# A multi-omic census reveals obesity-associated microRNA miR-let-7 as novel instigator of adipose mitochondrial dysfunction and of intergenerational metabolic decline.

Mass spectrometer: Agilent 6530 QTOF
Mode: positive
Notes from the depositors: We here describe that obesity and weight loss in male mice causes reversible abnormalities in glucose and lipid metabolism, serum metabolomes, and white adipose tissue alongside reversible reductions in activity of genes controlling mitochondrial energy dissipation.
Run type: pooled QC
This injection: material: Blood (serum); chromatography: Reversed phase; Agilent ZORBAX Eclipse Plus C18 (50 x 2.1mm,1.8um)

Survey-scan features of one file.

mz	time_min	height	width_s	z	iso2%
169.095	0.87	4.1e3	3	-	-
313.033	0.88	1.0e3	2	-	-
980.767	0.88	3.7e3	1	-	-
1048.751	0.88	3.0e3	2	-	-
272.946	0.88	2.6e3	1	-	-
463.025	0.88	2.5e3	1	-	-
582.863	0.88	2.2e3	1	-	-
531.013	0.88	2.1e3	2	-	-
666.985	0.88	1.2e3	1	-	-
446.889	0.89	4.3e3	1	-	-
310.913	0.89	3.0e3	2	-	-
174.938	0.89	2.8e3	2	-	-
514.874	0.89	2.6e3	2	-	-
65.020	0.89	2.0e3	3	-	-
142.946	0.89	1.6e3	2	-	-
122.924	0.89	1.2e3	2	-	-
191.189	0.89	7.0e2	2	-	-
322.886	0.89	1.9e3	1	-	-
410.855	0.90	4.3e3	1	-	-
284.910	0.90	4.2e3	1	-	-
478.842	0.90	3.5e3	1	-	-
342.870	0.90	3.4e3	1	-	-
412.854	0.90	2.5e3	1	-	-
480.842	0.90	2.4e3	2	-	-
234.896	0.90	2.4e3	1	-	-
428.832	0.90	1.3e3	1	-	-
150.932	0.90	1.3e3	2	-	-
353.127	0.90	9.3e2	2	-	-
427.151	0.90	9.1e2	2	-	-
274.882	0.90	3.1e3	2	-	-
148.935	0.90	2.8e3	2	-	-
344.867	0.90	2.4e3	1	-	-
528.769	0.90	2.0e3	2	-	-
276.878	0.90	2.0e3	2	-	-
334.836	0.90	1.9e3	2	-	-
596.755	0.90	1.8e3	2	-	-
470.814	0.90	1.7e3	1	-	-
654.717	0.90	1.4e3	2	-	-
526.771	0.90	1.3e3	1	-	-
404.822	0.90	9.6e2	2	-	-
656.706	0.90	7.9e2	2	-	-
264.854	0.91	2.3e3	3	-	-
460.784	0.91	2.2e3	2	-	-
332.839	0.91	1.8e3	3	-	-
390.798	0.91	1.8e3	3	-	-
518.740	0.91	1.4e3	2	-	-
586.725	0.91	1.3e3	2	-	-
520.739	0.91	1.1e3	2	-	-
584.731	0.91	1.1e3	2	-	-
448.757	0.91	1.1e3	2	-	-
712.672	0.91	1.0e3	1	-	-
588.724	0.91	9.1e2	2	-	-
210.887	0.91	8.8e2	2	-	-
704.644	0.91	8.8e2	2	-	-
392.795	0.91	2.6e3	3	-	-
266.850	0.91	2.4e3	2	-	-
382.768	0.91	1.7e3	2	-	-
322.812	0.91	1.7e3	2	-	-
508.711	0.91	1.3e3	2	-	-
440.726	0.91	1.2e3	2	-	-
452.751	0.91	1.1e3	2	-	-
566.674	0.91	1.1e3	2	-	-
634.660	0.91	1.1e3	2	-	-
568.667	0.91	9.8e2	2	-	-
636.659	0.91	9.4e2	2	-	-
152.068	0.92	2.3e3	2	-	-
235.058	0.92	1.4e3	1	-	-
384.765	0.92	1.2e3	2	-	-
578.701	0.92	8.6e2	2	-	-
498.684	0.92	8.1e2	2	-	-
500.682	0.92	7.9e2	2	-	-
626.630	0.92	7.1e2	2	-	-
189.161	0.93	2.5e3	2	-	-
406.778	0.93	8.5e2	2	-	-
114.894	0.93	7.8e2	6	-	-
213.076	0.93	7.3e2	2	-	-
348.080	0.93	3.8e3	2	-	-
324.807	0.93	1.9e3	3	-	-
450.752	0.93	1.5e3	2	-	-
297.066	0.93	1.0e3	3	-	-
234.892	0.93	1.0e3	1	-	-
113.021	0.94	3.7e3	1	-	-
134.019	0.94	9.5e2	1	-	-
280.830	0.94	7.8e2	2	-	-
271.039	0.94	1.7e3	1	-	-
81.021	0.94	8.1e2	2	-	-
138.906	0.95	3.4e3	6	-	-
98.919	0.95	2.2e3	13	-	-
140.904	0.95	1.8e3	13	-	-
112.896	0.95	1.5e3	12	-	-
270.796	0.95	1.0e3	2	-	-
668.717	0.95	8.6e2	5	-	-
508.619	0.95	8.3e2	5	-	-
902.550	0.95	8.0e2	4	-	-
796.421	0.95	7.6e2	3	-	-
608.564	0.95	7.5e2	5	-	-
188.177	0.95	7.0e2	2	-	-
198.862	0.95	4.1e3	9	-	-
169.986	0.95	4.0e3	4	-	-
254.824	0.95	3.7e3	9	-	-
